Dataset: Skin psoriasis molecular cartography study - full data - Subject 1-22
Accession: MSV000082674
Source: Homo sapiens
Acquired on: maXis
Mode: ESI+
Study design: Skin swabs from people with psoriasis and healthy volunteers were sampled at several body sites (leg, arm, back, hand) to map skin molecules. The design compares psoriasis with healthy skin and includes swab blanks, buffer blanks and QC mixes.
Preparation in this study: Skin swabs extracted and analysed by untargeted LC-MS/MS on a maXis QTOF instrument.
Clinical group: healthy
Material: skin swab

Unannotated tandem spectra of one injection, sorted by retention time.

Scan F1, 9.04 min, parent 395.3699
MZ|height
395.364|100.00
289.268|17.77
247.238|23.79
197.134|16.26
179.180|21.98
169.028|20.79
159.114|16.26
145.103|22.60
107.086|19.58
105.073|21.69

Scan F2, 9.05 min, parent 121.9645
MZ|height
121.967|100.00
103.952|22.71

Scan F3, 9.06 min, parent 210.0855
MZ|height
168.078|100.00
152.076|10.71
152.004|23.62
150.067|7.42

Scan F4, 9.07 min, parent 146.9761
MZ|height
133.963|30.13
130.023|47.86
129.027|24.74
123.963|100.00
121.968|62.91
105.952|17.75
103.048|25.27

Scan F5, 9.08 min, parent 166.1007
MZ|height
166.097|100.00
151.012|2.50
148.087|1.84
125.070|2.41
124.089|15.06
83.060|6.99

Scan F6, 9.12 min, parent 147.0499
MZ|height
147.053|8.26
129.033|14.73
123.963|100.00
105.048|14.06
104.047|8.26

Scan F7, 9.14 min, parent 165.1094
MZ|height
165.111|100.00
148.085|15.43
124.087|62.99
121.039|5.58

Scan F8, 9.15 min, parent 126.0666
MZ|height
126.154|6.82
126.088|31.96
126.065|100.00
126.028|8.44
125.108|24.41
125.087|74.51
125.071|62.30

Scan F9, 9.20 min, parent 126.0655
MZ|height
126.065|100.00
84.041|10.44

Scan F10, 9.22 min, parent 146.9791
MZ|height
146.981|94.43
133.955|9.39
130.026|28.17
129.026|28.93
123.962|100.00
122.973|11.17
104.046|41.87

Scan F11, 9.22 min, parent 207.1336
MZ|height
189.094|22.81
166.099|25.88
165.115|100.00
161.106|14.91
147.050|20.62
139.059|30.28

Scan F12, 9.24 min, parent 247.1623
MZ|height
247.161|93.55
218.063|5.24
207.146|14.51
206.140|17.33
189.117|22.99
175.074|23.79
136.097|12.50
124.085|100.00

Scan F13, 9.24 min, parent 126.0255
MZ|height
126.026|100.00
124.081|47.42

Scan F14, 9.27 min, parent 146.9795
MZ|height
146.979|78.91
130.026|20.12
129.031|8.43
123.964|100.00
121.964|8.62
105.047|6.51
104.044|36.96
100.957|12.26

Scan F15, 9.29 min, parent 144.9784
MZ|height
144.982|90.19
131.963|14.59
123.969|8.68
122.981|7.92
121.967|100.00
104.044|22.14
103.959|11.32
103.041|5.16

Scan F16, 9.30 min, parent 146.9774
MZ|height
133.963|14.62
131.027|22.22
130.019|19.30
129.032|13.45
123.965|100.00
122.049|15.49
121.967|23.39
105.951|18.42
105.046|19.00
104.052|43.57

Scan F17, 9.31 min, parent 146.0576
MZ|height
131.984|7.46
131.962|22.25
130.024|8.34
123.964|26.64
122.973|19.32
121.967|100.00
105.953|7.46
104.045|34.69
103.957|16.10
103.052|8.34

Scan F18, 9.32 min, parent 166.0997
MZ|height
166.097|100.00
124.085|10.83

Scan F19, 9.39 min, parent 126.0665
MZ|height
126.091|19.07
126.067|100.00
126.025|7.94
125.111|7.86
125.087|41.94
125.039|4.37

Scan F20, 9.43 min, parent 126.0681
MZ|height
126.067|100.00
85.033|11.36

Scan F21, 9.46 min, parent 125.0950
MZ|height
84.060|95.34
83.060|100.00

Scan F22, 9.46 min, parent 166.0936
MZ|height
166.097|100.00
151.012|1.90
125.089|4.03
125.070|4.95
124.088|7.46

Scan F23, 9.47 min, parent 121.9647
MZ|height
122.453|20.29
122.097|100.00
122.072|84.08
121.967|44.92

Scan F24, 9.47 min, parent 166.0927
MZ|height
151.008|31.76
149.090|22.29
125.074|27.02
124.084|100.00
109.097|12.33
107.967|25.60

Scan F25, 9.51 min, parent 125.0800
MZ|height
125.088|25.39
124.086|100.00
124.032|1.13
123.964|1.26

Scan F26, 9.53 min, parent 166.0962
MZ|height
148.085|92.04
124.074|90.45
84.046|100.00

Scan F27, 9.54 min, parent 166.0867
MZ|height
124.087|100.00

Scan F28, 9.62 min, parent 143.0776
MZ|height
143.079|100.00
121.967|12.92
101.070|56.69

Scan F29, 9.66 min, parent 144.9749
MZ|height
131.961|19.59
122.074|3.36
121.965|100.00
104.047|23.88
103.954|30.04
102.076|10.45
85.037|12.69

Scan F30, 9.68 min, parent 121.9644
MZ|height
122.095|84.52
122.081|19.71
121.967|100.00
121.073|28.17

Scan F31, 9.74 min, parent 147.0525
MZ|height
133.957|16.61
130.026|19.11
124.961|9.40
124.858|3.76
124.028|5.01
123.965|100.00
122.971|12.22
104.045|87.76

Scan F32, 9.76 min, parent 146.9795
MZ|height
146.981|92.38
133.955|16.08
130.029|40.06
124.966|19.62
123.966|100.00
121.971|14.44
105.049|10.63
104.046|53.66
103.049|7.35

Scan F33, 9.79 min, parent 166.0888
MZ|height
151.014|15.65
124.088|100.00

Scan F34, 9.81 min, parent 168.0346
MZ|height
168.034|48.24
152.004|100.00
122.091|29.15
109.001|20.10

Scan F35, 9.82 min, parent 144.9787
MZ|height
144.981|49.15
131.962|18.63
123.964|4.17
122.972|16.59
121.966|100.00
119.974|7.39
104.045|4.93

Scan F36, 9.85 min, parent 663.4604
MZ|height
663.456|100.00
607.389|21.53
552.338|20.47
551.328|20.68
496.264|47.75
495.259|68.21
440.218|45.41
439.204|29.00
383.144|37.96
327.078|60.79

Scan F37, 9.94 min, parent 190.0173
MZ|height
190.017|7.09
104.009|100.00
87.973|16.14

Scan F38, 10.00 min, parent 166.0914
MZ|height
148.093|11.46
143.999|14.89
125.087|43.55
124.087|100.00
107.065|14.33
